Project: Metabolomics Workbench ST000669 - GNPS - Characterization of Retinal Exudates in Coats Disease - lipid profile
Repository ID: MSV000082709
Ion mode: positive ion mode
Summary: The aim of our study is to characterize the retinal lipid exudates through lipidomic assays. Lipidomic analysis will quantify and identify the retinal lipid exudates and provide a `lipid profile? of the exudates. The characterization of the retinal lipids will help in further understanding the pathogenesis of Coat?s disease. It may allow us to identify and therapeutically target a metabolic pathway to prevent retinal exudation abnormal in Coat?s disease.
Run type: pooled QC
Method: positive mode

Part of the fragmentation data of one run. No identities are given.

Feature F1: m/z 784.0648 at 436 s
184.0727(1000)
185.0770(44)
762.5855(37)
761.5804(31)
124.9994(28)

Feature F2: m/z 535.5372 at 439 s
264.2678(1000)
265.2721(894)
517.5060(155)
283.2841(146)
282.2790(143)
253.2661(107)
505.5238(92)
517.5421(74)
235.0559(65)
441.3068(64)
252.2693(61)
291.1167(51)
518.4036(39)
96.0887(32)
235.0410(26)
270.2823(21)

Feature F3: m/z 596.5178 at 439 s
561.4863(1000)
596.5250(241)
299.2595(114)
547.4763(107)
337.2659(105)
519.4798(91)
579.4858(77)
311.2515(60)
339.2889(37)
547.4515(28)
463.4086(26)
325.2647(22)

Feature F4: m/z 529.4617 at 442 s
529.4594(1000)
161.0963(167)
203.1061(147)
259.1717(122)
235.1670(105)
473.3925(84)
219.1772(75)
487.4518(61)
217.1534(57)
417.3383(50)
487.4302(36)
369.3349(36)
233.1925(33)
165.0543(30)
149.0612(26)
370.3462(24)
527.7815(21)
473.4153(20)
277.1799(18)
146.0712(15)
57.0726(15)
179.1087(12)
167.0686(12)
219.1666(11)
221.1219(9)
217.1661(9)
201.1189(9)

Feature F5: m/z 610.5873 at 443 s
610.5841(1000)
575.4939(959)
593.5095(203)
313.2726(185)
59.0627(172)
337.2671(108)
315.2802(92)
369.3436(92)
314.2807(90)
338.2737(90)
312.2588(77)
311.2501(70)
336.2634(62)
355.0643(62)
339.2857(51)
283.2719(47)
263.2332(39)
164.1554(36)
264.2672(32)
400.9710(24)

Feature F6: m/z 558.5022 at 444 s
523.4690(1000)
313.2740(170)
285.2414(164)
558.5065(80)
541.4895(20)

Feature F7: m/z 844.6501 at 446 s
786.5989(1000)
184.0730(159)

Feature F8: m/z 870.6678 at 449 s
812.6146(1000)
184.0729(139)

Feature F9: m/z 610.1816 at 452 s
610.1845(1000)
355.0706(591)
281.0508(123)
221.0845(112)
266.9996(107)
400.9853(70)
575.5037(52)
415.0383(44)
577.1240(26)
326.9665(25)
313.2744(24)
489.0556(22)
147.0651(22)
371.1008(19)
337.2752(16)
285.0096(15)
73.0483(15)
339.2869(13)

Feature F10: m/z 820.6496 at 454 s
762.5986(1000)
184.0732(683)
812.6150(56)
761.5370(30)
811.6708(24)

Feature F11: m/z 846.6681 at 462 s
788.6146(1000)
184.0730(182)

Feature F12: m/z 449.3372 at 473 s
59.0619(1000)
449.3380(908)
419.3128(685)
419.8144(95)
262.2511(75)
410.3096(73)
162.9472(39)
410.2974(38)
417.9806(31)
180.9543(28)

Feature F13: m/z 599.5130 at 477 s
599.5190(1000)
564.4825(350)
59.0648(247)
564.5135(121)
340.2724(84)
326.2825(82)
313.2778(80)
564.5237(54)
231.0917(34)

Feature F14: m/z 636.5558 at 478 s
601.5148(1000)
636.5544(244)
337.2745(135)
339.2900(119)
619.5291(85)

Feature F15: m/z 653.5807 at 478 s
653.5795(1000)
59.0623(357)
464.3891(10)

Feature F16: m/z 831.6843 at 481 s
831.6875(1000)
773.6392(374)
184.0730(243)
772.6229(14)
796.6286(13)
690.5862(13)
669.6602(11)
125.0008(8)
814.6824(8)
796.6562(8)

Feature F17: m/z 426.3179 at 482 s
426.3209(1000)
417.3165(140)
264.2662(132)
162.9462(110)
162.9568(16)
240.0231(10)

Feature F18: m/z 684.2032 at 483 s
684.2006(1000)
429.0886(336)
341.0177(211)
355.0700(151)
221.0845(63)
281.0502(38)
400.9841(29)
207.0307(28)
266.9988(24)
359.0301(20)
147.0648(17)
295.1013(17)
489.0548(14)
475.0040(10)
445.1237(10)
324.9883(9)
73.0476(8)
149.0454(7)
225.0454(7)

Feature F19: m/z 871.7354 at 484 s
813.6835(1000)
184.0729(180)
871.7255(135)
811.6541(34)

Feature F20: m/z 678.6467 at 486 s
678.6505(1000)
381.2975(204)
379.2816(154)
601.5157(136)
59.0628(128)
383.3067(66)
413.3135(65)
661.4608(47)
580.5507(33)
661.5278(28)
184.0664(26)
489.3877(18)
381.3305(16)
660.5336(14)
247.2090(13)
407.3141(11)
643.5756(7)
602.5844(7)

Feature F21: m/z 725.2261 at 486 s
725.2257(1000)
643.5190(210)
59.0624(117)
542.4796(79)
666.4611(47)
335.1332(41)
369.3531(9)

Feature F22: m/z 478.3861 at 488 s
88.1126(1000)
478.3865(415)
418.3266(161)
461.2649(75)
426.3177(72)
149.0215(21)

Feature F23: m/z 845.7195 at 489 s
787.6658(1000)
184.0733(196)
845.7291(62)
758.5583(37)
810.6722(24)
786.5574(23)

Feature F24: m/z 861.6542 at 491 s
802.6130(1000)
802.5409(793)
774.6473(585)
678.6003(443)
830.6317(404)
801.1046(340)
774.5994(334)
678.6212(261)
760.6016(248)
803.6735(227)
314.1450(177)
313.1440(177)
803.6194(170)
802.5717(170)
801.5303(113)
802.1058(113)
184.0674(66)
205.0859(57)
475.4209(44)
420.3622(41)
330.1686(36)

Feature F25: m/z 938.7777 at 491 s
391.2837(1000)
548.5045(629)
475.4148(369)
938.7748(207)
149.0230(178)
419.3510(176)
279.1588(79)
167.0354(54)
261.1496(47)
408.3107(47)
531.4763(44)
851.6748(41)
167.0699(26)
149.0589(23)
113.1320(21)

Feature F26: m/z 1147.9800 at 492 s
617.5126(1000)
1147.9841(167)
553.4584(113)

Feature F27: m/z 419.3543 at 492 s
107.0518(1000)
149.0576(397)
275.1615(324)
149.0195(318)
167.0699(252)
71.0877(55)

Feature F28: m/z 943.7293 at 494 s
413.2668(1000)
943.7362(599)
553.4624(333)

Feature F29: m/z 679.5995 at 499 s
679.5928(1000)
59.0640(166)
511.2393(124)
616.5888(91)
414.3069(37)
413.8072(37)
59.0854(33)
399.1155(24)
574.4762(15)

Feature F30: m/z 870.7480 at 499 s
870.7505(1000)
810.6475(472)
812.6156(333)
811.5659(160)
632.6330(100)
794.6748(95)
184.0728(59)
811.5379(48)
626.5678(45)
687.5706(44)
812.6678(35)
751.5804(34)
59.0618(31)
264.2670(29)
835.6906(26)
750.5759(25)
627.5920(22)
812.7137(19)
836.6893(13)
824.6205(13)
794.7030(13)
794.7163(13)
641.5953(11)
504.3481(10)
812.6913(10)
